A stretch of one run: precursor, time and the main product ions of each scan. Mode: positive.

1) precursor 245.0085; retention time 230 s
{"m_z": [98.019,119.036,120.030,124.062,130.016,153.005,154.009,159.051,188.989,199.976,213.981,215.993,217.000,218.005,219.012,226.975,242.991,245.008], "I": [141,19,41,21,18,42,71,56,17,17,15,42,204,198,63,17,126,999]}

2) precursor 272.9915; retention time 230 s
{"m_z": [215.992,217.000,218.007,219.011,242.994,243.996,245.008,246.012,272.989], "I": [28,206,239,36,97,49,999,166,100]}

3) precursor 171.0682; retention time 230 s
{"m_z": [80.997,81.035,83.050,95.043,97.024,98.062,101.018,107.042,109.054,111.071,135.061,136.067,143.985,149.950,153.065,154.021,154.065,171.066], "I": [117,200,95,171,262,109,102,233,182,467,715,102,113,106,999,139,211,124]}

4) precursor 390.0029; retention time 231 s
{"m_z": [86.060,120.031,121.036,132.048,144.021,166.018,198.066,217.000,218.007,219.008,232.041,242.993,243.999,245.008,246.010,247.018,272.992,273.994], "I": [149,236,22,100,103,69,22,205,183,25,24,118,73,999,231,32,352,65]}

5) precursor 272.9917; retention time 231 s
{"m_z": [116.001,129.077,130.011,188.992,192.954,211.067,215.998,217.001,218.005,225.083,235.982,242.994,244.004,245.009,246.009,259.046,271.071,272.992], "I": [46,99,60,97,46,77,102,317,192,46,47,91,112,999,260,77,125,235]}

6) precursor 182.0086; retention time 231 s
{"m_z": [77.906,85.023,96.049,98.944,113.026,122.035,123.041,126.965,136.020,138.023,140.015,153.072,154.083,155.057,164.003,164.996,176.010,182.007], "I": [99,102,122,163,112,116,112,139,143,184,129,136,99,143,122,99,116,999]}

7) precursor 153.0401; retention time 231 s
{"m_z": [80.014,83.023,107.015,108.039,110.020,110.040,122.041,123.039,124.045,125.013,127.024,135.036,136.035,138.024,145.011,146.888,153.039], "I": [27,16,16,38,25,39,36,169,44,19,18,373,21,18,22,16,999]}

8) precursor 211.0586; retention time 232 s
{"m_z": [86.061,87.063,98.018,110.027,112.046,114.044,115.047,138.073,154.010,155.011,155.090,168.069,183.075,185.102,191.817,194.042,195.067,211.059], "I": [128,14,29,7,7,18,6,37,36,6,14,7,82,6,6,6,7,999]}

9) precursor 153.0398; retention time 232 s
{"m_z": [79.027,84.992,86.061,107.018,108.025,111.010,111.024,119.008,122.031,123.042,124.042,124.867,134.995,135.038,136.040,138.008,143.010,153.040], "I": [17,21,14,17,14,24,15,17,38,209,41,17,19,237,44,29,26,999]}

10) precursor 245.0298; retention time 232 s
{"m_z": [83.043,97.026,98.020,120.031,121.030,143.013,144.021,145.022,153.064,154.012,156.015,166.010,170.021,198.050,199.047,217.041,229.997,245.031], "I": [80,76,159,119,121,502,328,111,98,265,206,78,78,803,221,122,80,999]}

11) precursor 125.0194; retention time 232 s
{"m_z": [84.924,97.036,98.943,107.000,107.026,115.863,125.018], "I": [79,53,73,45,105,45,999]}

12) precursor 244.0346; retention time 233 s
{"m_z": [98.019,113.015,117.019,119.037,120.031,123.032,136.040,143.017,144.020,154.009,156.014,170.000,198.048,199.050,217.005,217.044,224.951,244.035], "I": [47,36,20,43,80,20,20,299,100,67,42,22,224,74,20,46,20,999]}

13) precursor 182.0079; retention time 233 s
{"m_z": [85.041,94.026,98.060,98.946,104.991,110.026,121.033,122.011,126.965,135.907,139.015,140.005,153.077,154.981,155.055,156.073,164.001,182.008], "I": [93,107,107,126,149,171,118,107,146,104,135,205,421,205,138,191,247,999]}

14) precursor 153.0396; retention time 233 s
{"m_z": [79.022,82.019,96.029,107.016,109.026,110.979,120.016,121.018,122.033,123.040,123.990,134.004,135.039,136.022,136.041,140.928,149.969,153.041], "I": [30,29,37,25,58,19,21,44,132,328,38,16,339,32,51,26,33,999]}

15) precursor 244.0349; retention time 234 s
{"m_z": [115.011,117.025,120.031,143.014,144.023,154.013,155.021,168.013,172.044,181.023,189.087,196.042,198.047,207.086,214.936,217.983,221.981,244.035], "I": [59,107,279,224,207,64,55,94,71,90,62,56,257,58,58,58,46,999]}

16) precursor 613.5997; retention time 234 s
{"m_z": [101.030,120.031,130.013,174.058,199.028,217.050,227.008,244.030,245.014,273.087,301.069,342.045,344.043,345.045,442.081,455.084,583.088,584.097], "I": [153,251,169,505,282,153,333,130,180,219,207,226,999,202,142,219,642,193]}

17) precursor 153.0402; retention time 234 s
{"m_z": [81.035,83.015,94.024,97.020,97.967,107.016,110.024,121.021,122.025,123.041,124.025,124.048,130.969,134.031,135.036,147.906,148.914,153.041], "I": [9,17,22,21,30,14,12,17,31,192,30,22,29,16,305,15,15,999]}

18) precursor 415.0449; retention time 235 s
{"m_z": [91.019,107.040,119.037,120.039,135.025,144.024,147.005,156.015,167.049,184.003,185.006,210.045,245.011,255.044,268.028,269.024,283.028,415.048], "I": [34,51,999,74,130,45,50,49,31,106,37,33,35,54,85,29,41,42]}

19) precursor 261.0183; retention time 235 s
{"m_z": [77.001,85.067,92.906,98.019,99.074,102.010,107.005,119.002,120.000,130.009,136.021,143.985,155.019,155.076,156.081,157.079,251.960,261.018], "I": [70,117,65,147,75,80,297,80,70,70,571,89,274,68,133,89,75,999]}

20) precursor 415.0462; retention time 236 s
{"m_z": [107.042,119.037,120.040,129.003,135.025], "I": [42,999,113,24,165]}

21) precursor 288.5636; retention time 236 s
{"m_z": [83.052,86.061,106.008,110.027,116.023,120.036,135.060,138.946,151.056,161.040,178.059,183.101,210.972,211.049,242.056,251.046,279.032,286.053], "I": [139,272,502,994,999,148,196,134,148,258,182,291,134,153,186,598,172,163]}

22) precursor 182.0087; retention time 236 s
{"m_z": [81.037,87.065,97.026,110.030,120.983,123.041,125.058,138.022,139.029,146.948,153.077,155.055,156.076,164.003,165.038,167.195,171.957,182.006], "I": [101,85,96,79,76,126,82,145,112,76,237,254,240,101,120,76,76,999]}

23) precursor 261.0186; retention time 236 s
{"m_z": [86.062,98.020,101.069,107.006,119.001,120.006,136.023,137.022,155.021,157.009,176.991,188.071,188.994,200.023,205.049,210.997,233.033,261.017], "I": [199,155,104,202,155,119,232,98,187,92,110,128,92,149,122,110,113,999]}

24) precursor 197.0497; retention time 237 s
{"m_z": [82.015,98.019,118.955,121.029,121.053,122.033,124.065,125.049,141.080,153.009,153.922,154.010,163.081,163.957,168.003,169.064,180.026,197.050], "I": [13,33,13,17,14,13,23,15,32,40,17,46,26,18,14,104,13,999]}

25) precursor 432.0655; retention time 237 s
{"m_z": [83.013,84.994,91.016,107.042,119.037,120.040,129.003,133.011,135.025,136.031,147.006,232.984,281.026,299.990,367.002,415.045,416.051], "I": [21,35,29,129,999,113,60,38,389,29,78,29,59,95,23,142,41]}

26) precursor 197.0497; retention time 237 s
{"m_z": [83.049,98.019,100.034,109.053,110.023,124.062,134.044,141.084,141.939,149.997,153.001,154.012,155.017,166.016,168.058,169.065,180.033,197.049], "I": [11,106,15,10,20,44,12,39,12,12,30,135,16,10,16,69,13,999]}

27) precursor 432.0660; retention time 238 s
{"m_z": [84.992,107.042,110.998,119.037,120.039,129.002,135.025,136.026,147.006,168.976,232.987,281.025,282.028,299.987,306.095,367.000,415.047,416.054], "I": [31,124,20,999,68,82,393,23,20,23,25,144,22,44,34,21,176,29]}

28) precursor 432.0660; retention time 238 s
{"m_z": [91.017,107.042,119.037,120.040,128.998,130.022,135.027,136.027,147.008,222.021,247.041,259.081,281.027,297.015,299.997,415.054,422.082,430.065], "I": [46,109,999,92,58,37,296,64,37,61,45,36,149,39,34,139,34,34]}

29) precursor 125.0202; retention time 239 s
{"m_z": [81.038,84.927,96.031,97.036,102.932,108.005,120.932,125.020], "I": [60,179,62,85,54,108,79,999]}

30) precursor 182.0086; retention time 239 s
{"m_z": [104.013,105.003,123.037,126.967,133.023,134.007,138.033,139.005,152.037,153.078,155.061,156.076,159.986,164.005,164.034,165.012,165.040,182.012], "I": [51,57,59,53,92,64,73,77,70,163,62,123,75,216,55,57,62,999]}

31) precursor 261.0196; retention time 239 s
{"m_z": [82.034,91.022,98.019,100.033,107.002,113.016,117.009,118.999,120.030,131.027,136.019,146.984,157.068,168.010,169.069,206.013,249.926,261.019], "I": [110,217,289,107,334,145,107,265,217,121,682,124,90,100,121,90,96,999]}

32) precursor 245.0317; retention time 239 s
{"m_z": [86.025,98.020,119.036,120.033,130.013,130.997,131.032,135.035,154.013,159.054,167.005,168.987,181.027,217.004,217.990,224.003,242.995,245.030], "I": [77,246,114,431,275,100,114,87,291,225,98,85,153,116,116,122,122,999]}

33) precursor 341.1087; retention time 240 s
{"m_z": [81.037,83.051,87.019,88.003,95.047,109.056,115.986,121.053,133.007,134.011,135.063,191.104,209.107,278.100,296.105,324.090,325.093,341.109], "I": [39,66,302,644,45,37,63,47,999,45,53,73,119,37,118,370,53,40]}

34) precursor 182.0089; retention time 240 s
{"m_z": [83.030,85.044,93.009,107.041,123.045,125.048,138.023,139.053,152.036,153.089,155.050,155.087,156.078,159.989,163.021,164.009,165.034,182.008], "I": [67,202,73,127,164,75,75,89,78,70,129,100,318,86,81,261,178,999]}

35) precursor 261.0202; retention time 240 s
{"m_z": [86.062,98.018,107.005,107.044,111.982,113.013,130.009,136.020,155.024,159.057,175.032,188.044,204.055,209.969,223.014,227.992,245.008,261.019], "I": [234,158,505,121,109,238,170,701,241,113,121,102,106,98,113,117,128,999]}

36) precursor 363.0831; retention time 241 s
{"m_z": [91.017,130.015,131.012,136.021,154.981,164.994,182.007,188.970,190.004,206.019,208.026,233.017,256.022,319.089,346.062,347.068,359.036,363.083], "I": [12,29,15,12,163,10,17,10,9,9,9,15,10,9,97,18,10,999]}

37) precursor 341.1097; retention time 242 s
{"m_z": [81.036,83.051,87.020,88.004,95.047,97.061,111.073,115.988,121.052,130.013,133.008,134.011,191.105,209.108,296.105,324.090,325.093,341.110], "I": [25,42,228,641,29,26,21,45,43,24,999,32,73,107,104,322,51,42]}

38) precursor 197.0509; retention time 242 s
{"m_z": [98.021,110.057,121.029,124.061,130.017,140.041,144.903,151.033,153.000,154.011,155.019,162.993,166.049,169.068,170.071,173.001,195.026,197.051], "I": [60,16,17,49,15,13,12,13,20,104,34,18,16,110,20,14,12,999]}

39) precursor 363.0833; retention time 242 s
{"m_z": [113.012,116.024,122.038,125.019,130.013,133.011,136.024,143.986,154.981,164.983,215.053,216.994,233.018,237.019,336.081,346.060,361.042,363.083], "I": [27,70,26,29,36,45,42,45,161,34,27,32,33,31,27,106,29,999]}

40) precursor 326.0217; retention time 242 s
{"m_z": [86.061,88.004,139.994,140.988,165.986,166.996,167.995,169.067,184.998,185.089,186.001,212.982,213.072,244.035,280.035,281.040,324.021,326.020], "I": [63,88,236,48,55,694,145,42,999,132,150,378,56,127,919,191,57,878]}

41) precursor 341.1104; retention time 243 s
{"m_z": [86.061,87.019,88.004,89.007,95.046,115.990,121.053,133.008,134.011,135.063,191.106,209.106,210.111,229.068,296.110,324.089,325.090,341.111], "I": [36,278,511,45,35,33,50,999,55,28,54,65,38,30,61,271,64,34]}

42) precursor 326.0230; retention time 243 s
{"m_z": [86.062,88.005,139.995,147.016,166.995,184.998,185.089,186.002,186.101,193.985,211.993,212.981,227.013,244.035,280.035,281.034,324.097,326.021], "I": [187,205,187,101,636,636,220,320,123,107,107,193,105,716,999,142,150,798]}

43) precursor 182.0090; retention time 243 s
{"m_z": [94.037,110.036,126.974,135.032,136.019,138.020,139.008,139.051,153.077,155.949,156.074,157.977,162.001,163.014,164.007,168.028,168.997,182.009], "I": [150,117,110,110,100,200,94,107,264,117,94,160,110,107,187,87,124,999]}

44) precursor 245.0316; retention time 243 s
{"m_z": [86.025,98.021,111.981,118.019,119.040,120.031,121.036,127.044,130.014,142.020,154.013,156.000,159.052,181.026,189.023,189.064,216.981,245.033], "I": [80,118,90,90,145,337,121,99,74,74,281,74,87,90,80,152,93,999]}

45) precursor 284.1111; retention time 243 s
{"m_z": [79.021,81.038,86.061,87.066,93.033,107.044,132.049,133.053,135.062,153.067,238.124,284.107], "I": [22,32,666,38,36,38,999,88,208,37,99,27]}

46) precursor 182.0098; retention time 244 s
{"m_z": [87.065,100.034,110.030,114.960,123.044,125.021,126.976,135.036,140.016,152.029,153.044,153.079,158.981,163.022,163.873,164.003,165.041,182.009], "I": [120,124,157,134,212,129,143,161,143,124,198,612,134,134,161,691,299,999]}

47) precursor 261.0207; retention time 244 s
{"m_z": [98.023,107.008,113.026,120.035,134.020,136.023,144.022,145.026,158.030,158.075,173.008,181.041,219.024,227.014,233.039,234.044,249.043,261.019], "I": [150,396,114,168,125,885,168,114,128,128,114,121,146,214,143,161,132,999]}

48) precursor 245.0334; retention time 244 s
{"m_z": [84.917,100.044,111.070,120.032,128.001,130.994,154.013,162.976,168.005,177.987,181.023,193.017,193.103,198.964,204.002,213.992,217.002,245.030], "I": [49,57,49,353,47,71,255,49,51,63,47,71,67,61,61,55,63,999]}

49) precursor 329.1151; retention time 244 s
{"m_z": [81.034,85.065,87.020,88.004,95.045,97.063,109.061,115.987,123.071,133.008,134.011,179.111,197.049,197.115,198.118,214.132,312.096,313.098], "I": [51,43,310,270,77,39,37,113,35,999,44,48,39,496,36,106,779,86]}

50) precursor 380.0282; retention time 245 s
{"m_z": [106.022,119.996,121.000,130.013,131.017,134.007,135.009,206.015,233.017,234.017,251.019,252.022], "I": [37,317,34,999,62,264,36,27,321,55,477,41]}

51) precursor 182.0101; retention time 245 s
{"m_z": [84.927,95.048,118.966,121.028,123.042,125.025,128.932,136.897,138.017,139.023,140.016,154.052,155.049,156.076,164.006,165.036,175.000,182.009], "I": [142,98,114,150,130,181,142,98,118,102,315,150,189,362,381,161,138,999]}

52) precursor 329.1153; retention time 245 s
{"m_z": [85.067,86.062,87.020,88.004,95.048,109.058,115.989,123.066,133.008,134.009,179.110,197.113,198.118,214.134,312.096,313.098,327.045,329.120], "I": [28,36,267,206,36,47,52,25,999,55,35,375,29,86,692,99,42,27]}

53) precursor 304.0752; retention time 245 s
{"m_z": [81.034,85.067,102.013,104.011,105.014,132.979,133.981,137.080,149.999,151.002,151.995,155.082,180.104,210.104,256.091,257.093,304.078], "I": [21,38,29,394,23,197,20,25,999,62,35,68,26,21,170,38,30]}

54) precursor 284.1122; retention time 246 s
{"m_z": [79.020,83.052,84.924,86.061,93.033,110.028,130.015,132.048,133.050,135.066,139.949,147.051,156.013,198.049,221.987,256.976,257.046,284.111], "I": [129,63,73,635,273,96,131,999,114,215,66,63,66,96,81,81,157,106]}

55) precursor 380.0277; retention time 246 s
{"m_z": [102.009,106.021,119.997,130.015,134.007,136.044,189.019,196.001,206.032,217.052,233.016,234.019,245.011,251.018,270.050,344.047,378.012,378.040], "I": [67,73,222,999,403,55,60,67,63,57,172,71,71,336,64,68,74,64]}

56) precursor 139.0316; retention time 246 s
{"m_z": [78.988,93.007,94.027,96.032,107.018,108.022,109.032,110.035,121.028,122.009,130.856,139.032], "I": [10,22,11,21,29,18,139,11,484,12,18,999]}

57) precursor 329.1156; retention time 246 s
{"m_z": [87.019,88.005,95.047,123.069,129.996,133.008,143.029,144.021,147.013,167.009,185.097,197.115,214.139,241.986,245.042,312.098,327.016,327.047], "I": [373,275,171,85,131,999,78,78,73,98,213,284,134,78,167,811,108,113]}

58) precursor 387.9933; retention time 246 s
{"m_z": [155.983,204.001,215.995,231.002,232.008,233.014,242.996,244.001,267.998,270.985,330.988,342.999,343.986,357.991,359.002,360.011,361.010,387.992], "I": [78,99,87,590,962,165,372,56,57,59,55,84,65,62,81,915,334,999]}

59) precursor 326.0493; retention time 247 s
{"m_z": [86.048,86.075,87.067,120.009,129.997,133.009,144.024,147.019,169.068,171.970,186.097,197.109,213.080,244.035,245.029,281.049,312.094,326.050], "I": [108,79,72,103,175,226,72,110,151,108,92,160,99,239,141,86,211,999]}

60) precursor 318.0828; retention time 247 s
{"m_z": [93.031,103.013,120.034,121.036,135.064,166.021,167.024], "I": [35,22,788,49,94,999,115]}

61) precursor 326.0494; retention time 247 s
{"m_z": [86.058,116.028,122.026,139.974,147.019,167.000,169.066,185.092,197.049,213.079,214.131,244.034,245.038,295.056,295.966,310.096,312.094,326.053], "I": [181,196,140,136,347,177,350,999,377,336,147,822,249,147,151,215,166,430]}

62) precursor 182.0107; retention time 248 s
{"m_z": [86.061,91.016,98.943,115.990,121.037,123.045,126.965,130.001,135.039,140.020,147.035,151.064,153.077,154.987,164.004,165.037,168.991,182.012], "I": [65,88,70,60,83,78,163,101,145,101,109,91,114,78,93,223,83,999]}

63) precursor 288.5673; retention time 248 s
{"m_z": [86.062,93.007,110.029,116.024,135.074,161.049,168.987,175.037,178.066,194.038,200.030,221.960,223.067,227.066,245.036,246.989,251.052,255.994], "I": [515,158,999,525,121,114,135,138,720,114,209,104,424,108,114,161,340,114]}

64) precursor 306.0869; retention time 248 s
{"m_z": [103.012,104.015,120.034,121.036,122.039,130.999,132.980,136.044,141.070,142.075,144.024,149.000,150.000,151.001,155.081,166.021,167.025,240.796], "I": [77,61,999,96,47,30,32,32,106,46,41,42,116,36,41,994,100,30]}

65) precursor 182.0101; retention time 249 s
{"m_z": [87.067,95.044,96.043,96.991,117.012,122.038,123.034,135.010,139.032,148.039,153.045,153.063,155.059,156.076,164.005,165.042,168.985,182.011], "I": [48,45,96,45,47,45,40,45,140,40,86,103,128,58,214,136,50,999]}

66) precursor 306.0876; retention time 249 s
{"m_z": [81.037,91.018,93.031,120.034,121.037,125.023,141.069,150.003,156.009,166.023,167.026,204.997,207.059,219.010,240.025,259.036,259.103,304.081], "I": [44,69,73,767,115,90,43,47,55,999,84,39,43,39,57,40,83,52]}

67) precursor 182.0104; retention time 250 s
{"m_z": [110.029,111.043,122.040,126.957,135.040,138.025,140.018,150.002,152.034,152.943,153.074,154.984,155.055,156.075,163.025,164.009,168.000,182.009], "I": [126,76,88,97,153,109,191,103,94,103,115,141,247,203,112,288,97,999]}

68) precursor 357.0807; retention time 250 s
{"m_z": [132.056,143.021,144.026,156.022,170.028,176.085,198.054,199.051,212.061,213.062,215.096,244.035,275.103,311.096,312.097,331.037,349.992,357.080], "I": [50,44,350,272,42,38,112,35,999,58,47,39,40,151,49,49,54,784]}

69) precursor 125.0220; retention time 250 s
{"m_z": [80.019,84.927,97.036,105.983,107.032,117.963,125.022], "I": [77,148,92,70,39,90,999]}

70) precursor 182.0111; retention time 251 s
{"m_z": [85.033,98.946,106.907,110.032,121.018,122.014,123.045,126.964,135.034,140.011,153.076,155.058,156.055,156.080,163.061,165.056,166.009,182.013], "I": [92,170,92,182,130,101,84,95,136,107,240,257,87,107,104,179,118,999]}

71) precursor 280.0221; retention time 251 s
{"m_z": [84.993,86.062,98.024,114.011,116.020,117.025,130.039,131.025,133.014,143.020,144.025,145.027,146.034,159.072,163.987,251.008,263.027,270.015], "I": [108,119,119,123,100,165,115,173,999,92,941,484,111,108,108,115,100,142]}

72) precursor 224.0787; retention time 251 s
{"m_z": [80.018,94.033,113.057,117.932,122.052,136.061,148.963,149.967,154.988,155.060,166.967,167.016,178.089,181.064,182.046,183.042,207.993,224.078], "I": [204,87,50,76,134,210,269,62,48,56,73,81,350,76,529,70,70,999]}

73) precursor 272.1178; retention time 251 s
{"m_z": [84.011,93.031,118.040,121.053,133.012,141.037,150.002,151.002,155.082,158.954,180.024,201.996,205.993,211.064,225.054,235.112,243.988,261.001], "I": [76,70,999,90,80,100,93,106,206,103,80,76,73,93,113,103,176,179]}

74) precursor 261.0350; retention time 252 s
{"m_z": [107.007,115.009,116.006,136.023,143.018,144.025,145.028,154.012,155.005,205.017,217.005,218.008,219.015,235.001,242.995,243.999,245.014,246.015], "I": [23,47,22,126,54,999,62,26,22,23,59,116,42,22,34,34,530,137]}

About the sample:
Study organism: Escherichia coli
Mass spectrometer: maXis 4G
Preparation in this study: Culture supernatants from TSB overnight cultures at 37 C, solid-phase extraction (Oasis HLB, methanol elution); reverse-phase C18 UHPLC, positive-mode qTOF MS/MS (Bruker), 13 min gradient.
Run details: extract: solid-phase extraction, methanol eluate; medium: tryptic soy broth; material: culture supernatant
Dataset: AMG Bloom Attack
Keywords: bacteria, cultures, bloom
